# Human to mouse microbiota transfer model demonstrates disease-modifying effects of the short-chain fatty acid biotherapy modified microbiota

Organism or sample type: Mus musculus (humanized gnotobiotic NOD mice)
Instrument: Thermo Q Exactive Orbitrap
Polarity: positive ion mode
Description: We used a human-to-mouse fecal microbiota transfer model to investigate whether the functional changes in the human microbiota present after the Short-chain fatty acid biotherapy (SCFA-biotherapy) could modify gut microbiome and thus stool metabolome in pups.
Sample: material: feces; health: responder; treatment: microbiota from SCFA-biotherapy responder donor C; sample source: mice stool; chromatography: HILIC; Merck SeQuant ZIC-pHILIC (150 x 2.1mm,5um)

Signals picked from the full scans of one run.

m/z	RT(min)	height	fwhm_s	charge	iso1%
280.1657	10.89	2.0e6	15	-	-
317.1343	10.89	1.4e6	32	-	-
406.1717	10.89	9.3e5	26	-	-
559.1518	10.90	1.2e6	12	-	-
159.0649	10.90	1.2e6	73	-	-
196.1085	10.92	4.2e6	15	-	-
309.1450	10.92	1.6e6	18	-	-
292.0738	10.92	1.5e6	15	-	-
266.0892	10.93	3.5e6	20	-	-
202.1191	10.93	3.0e6	19	-	-
248.1496	10.93	2.0e6	17	-	-
431.1785	10.93	1.1e6	15	-	-
306.1554	10.93	1.1e6	28	-	-
213.0982	10.95	3.1e6	179	-	-
214.1080	10.95	2.8e6	26	1	24
219.0882	10.95	2.4e6	18	-	-
392.1617	10.95	1.3e6	6	-	-
187.0584	10.96	3.8e6	28	-	-
334.1765	10.96	3.2e6	17	-	-
305.1493	10.96	2.1e6	17	-	-
169.0693	10.96	1.0e6	12	-	-
256.0933	10.96	9.1e5	34	-	-
260.1025	10.98	2.1e6	13	-	-
201.0881	10.98	2.1e6	45	-	-
179.1071	10.98	1.8e6	11	-	-
376.1946	10.98	1.4e6	15	-	-
341.1338	10.98	1.1e6	37	-	-
323.1607	10.98	1.1e6	46	-	-
155.0820	10.98	9.8e5	27	-	-
259.0924	10.98	9.4e5	38	-	-
325.1766	10.98	9.3e5	6	-	-
241.1296	10.98	9.1e5	17	-	-
275.1602	10.98	9.1e5	27	-	-
243.1231	10.99	4.2e6	15	-	-
142.0503	10.99	1.2e6	64	-	-
281.1496	10.99	9.0e5	7	-	-
399.1760	11.01	3.1e6	22	1	38
133.1056	11.01	2.4e6	16	-	-
289.1126	11.01	2.1e6	36	-	-
311.1601	11.01	2.0e6	20	-	-
342.1558	11.01	1.3e6	22	-	-
228.0984	11.03	3.5e6	16	-	-
86.0965	11.03	2.9e6	15	-	-
176.1287	11.04	3.9e6	20	-	-
265.1052	11.04	3.5e6	12	-	-
384.1884	11.04	1.6e6	15	-	-
200.0544	11.04	1.1e6	13	-	-
172.0721	11.04	9.8e5	16	-	-
326.1451	11.06	4.8e6	19	-	-
210.0767	11.06	3.9e6	35	-	-
271.1290	11.06	3.2e6	62	-	-
225.1124	11.06	2.6e6	16	-	-
148.0608	11.06	2.2e6	18	-	-
255.0974	11.06	1.9e6	17	-	-
331.0999	11.06	1.6e6	36	-	-
100.0758	11.06	1.4e6	23	-	-
92.1104	11.06	1.2e6	16	-	-
174.1242	11.07	3.5e6	15	-	-
392.1669	11.07	1.4e6	23	-	-
344.1330	11.07	1.3e6	28	-	-
227.1141	11.07	1.0e6	21	-	-
285.1575	11.07	9.3e5	13	-	-
278.0891	11.09	5.1e6	14	-	-
178.1079	11.09	2.8e6	41	-	-
325.1383	11.09	2.6e6	30	-	-
292.1656	11.09	1.6e6	14	-	-
236.0925	11.10	4.8e6	22	-	-
183.0747	11.10	4.0e6	17	-	-
178.0718	11.10	3.9e6	24	-	-
236.0672	11.10	2.1e6	16	-	-
255.1458	11.10	1.3e6	20	-	-
150.0898	11.10	9.7e5	12	-	-
252.0870	11.12	3.5e6	24	-	-
211.1064	11.12	2.3e6	16	-	-
359.1442	11.12	1.7e6	30	-	-
297.1813	11.12	1.4e6	19	-	-
299.1732	11.12	1.3e6	14	-	-
238.0821	11.12	1.1e6	20	-	-
371.1818	11.12	1.1e6	26	-	-
200.1289	11.12	9.2e5	16	-	-
187.0718	11.13	3.1e6	17	-	-
223.0954	11.13	1.2e6	15	-	-
300.1919	11.13	1.0e6	16	-	-
322.1763	11.15	1.8e6	14	-	-
278.1500	11.15	1.5e6	29	-	-
152.0709	11.15	1.4e6	16	-	-
180.1161	11.15	1.2e6	16	-	-
334.0925	11.16	2.0e6	15	-	-
243.0980	11.16	1.8e6	22	-	-
191.0490	11.16	1.6e6	17	-	-
214.0819	11.16	1.1e6	55	-	-
326.1240	11.16	9.7e5	33	-	-
315.1563	11.18	1.7e6	15	-	-
385.1600	11.18	1.6e6	6	-	-
277.1037	11.18	1.5e6	44	-	-
231.0861	11.18	1.2e6	34	-	-
266.1603	11.18	9.8e5	41	-	-
414.1622	11.18	9.3e5	5	-	-
273.1081	11.19	3.0e6	29	-	-
439.2556	11.19	2.4e6	14	-	-
344.1498	11.19	2.1e6	9	-	-
203.1397	11.19	1.1e6	29	-	-
363.1550	11.19	9.2e5	36	-	-
352.1511	11.19	9.2e5	6	-	-
202.1081	11.21	4.0e6	47	-	-
457.1128	11.21	1.3e6	14	-	-
209.0925	11.21	1.2e6	23	-	-
300.1064	11.21	1.0e6	85	-	-
104.1071	11.22	1.6e6	14	-	-
316.1521	11.22	1.2e6	23	-	-
172.0973	11.22	1.1e6	55	-	-
372.1808	11.22	9.2e5	9	-	-
328.1013	11.22	9.2e5	28	-	-
188.1033	11.24	2.5e6	20	-	-
236.1287	11.24	2.0e6	13	-	-
494.1796	11.24	1.6e6	12	-	-
186.0685	11.24	1.6e6	15	-	-
282.1088	11.24	1.4e6	42	-	-
119.0553	11.24	1.2e6	15	-	-
184.0471	11.24	1.1e6	11	-	-
266.1243	11.24	1.1e6	44	-	-
118.0750	11.24	1.0e6	7	-	-
238.1187	11.24	9.4e5	15	-	-
453.2719	11.24	9.3e5	14	-	-
144.1022	11.25	4.5e6	14	-	-
265.1551	11.25	1.9e6	15	-	-
195.1135	11.27	2.1e6	16	-	-
281.1618	11.27	1.5e6	14	-	-
353.1348	11.27	1.2e6	31	-	-
287.1619	11.27	1.2e6	22	-	-
324.1923	11.27	1.1e6	26	-	-
321.0755	11.27	9.1e5	13	-	-
343.1985	11.28	2.2e6	21	-	-
114.0552	11.28	1.2e6	31	-	-
246.1089	11.28	1.1e6	28	-	-
448.1916	11.28	1.0e6	7	-	-
289.1740	11.28	9.3e5	12	-	-
229.1188	11.30	5.1e6	17	-	-
236.1141	11.30	2.3e6	37	-	-
191.1032	11.30	1.2e6	24	-	-
328.1381	11.30	1.1e6	28	-	-
211.0951	11.30	9.6e5	11	-	-
380.1345	11.30	9.4e5	6	-	-
158.0928	11.31	4.2e6	15	-	-
333.1155	11.31	2.7e6	12	-	-
333.1551	11.33	2.2e6	13	-	-
336.1923	11.33	1.8e6	23	-	-
104.0530	11.33	1.6e6	15	-	-
190.0716	11.33	1.4e6	22	-	-
256.1299	11.34	3.5e6	38	-	-
245.1614	11.34	2.5e6	17	-	-
303.1386	11.34	2.2e6	35	-	-
309.1083	11.34	1.6e6	33	-	-
483.2475	11.34	1.4e6	20	-	-
267.1100	11.34	1.1e6	18	-	-
238.1291	11.34	1.0e6	15	-	-
321.1449	11.34	9.3e5	25	-	-
261.1812	11.36	2.8e6	15	-	-
434.1660	11.36	1.7e6	48	-	-
375.1583	11.36	1.4e6	42	-	-
329.0846	11.36	1.4e6	98	-	-
328.1519	11.36	1.3e6	18	-	-
112.0508	11.36	1.2e6	15	-	-
274.1280	11.36	1.2e6	64	-	-
329.1712	11.36	1.2e6	52	-	-
345.1304	11.36	1.1e6	23	-	-
339.1678	11.36	1.1e6	19	-	-
157.0976	11.36	9.8e5	11	-	-
314.1719	11.37	1.9e6	19	-	-
369.1661	11.37	1.1e6	64	-	-
138.0490	11.39	1.1e6	13	-	-
277.1188	11.41	3.6e6	18	-	-
174.1130	11.41	3.3e6	31	-	-
272.1251	11.41	2.5e6	20	-	-
296.0745	11.41	1.9e6	19	-	-
307.1656	11.41	1.9e6	15	-	-
288.0885	11.41	1.1e6	23	-	-
241.1295	11.41	1.1e6	14	-	-
402.1611	11.41	1.0e6	54	-	-
328.1708	11.42	2.7e6	37	-	-
182.1027	11.42	1.9e6	16	-	-
344.0922	11.42	1.5e6	16	-	-
159.0768	11.42	1.5e6	15	-	-
341.1710	11.42	1.2e6	34	-	-
241.1073	11.44	1.7e6	18	-	-
291.1064	11.45	1.8e6	28	-	-
111.0554	11.45	1.8e6	17	-	-
263.0897	11.45	1.4e6	39	-	-
355.1630	11.45	1.2e6	25	-	-
431.1782	11.45	1.2e6	36	-	-
223.0830	11.45	1.1e6	22	-	-
229.0817	11.45	9.5e5	16	-	-
224.0922	11.47	3.3e6	31	-	-
186.0878	11.47	1.9e6	18	-	-
251.1396	11.48	1.9e6	14	-	-
391.1882	11.48	1.7e6	17	-	-
371.1593	11.48	1.0e6	13	-	-
206.0666	11.48	1.0e6	16	-	-
286.1411	11.50	2.6e6	23	-	-
380.1560	11.50	1.8e6	28	-	-
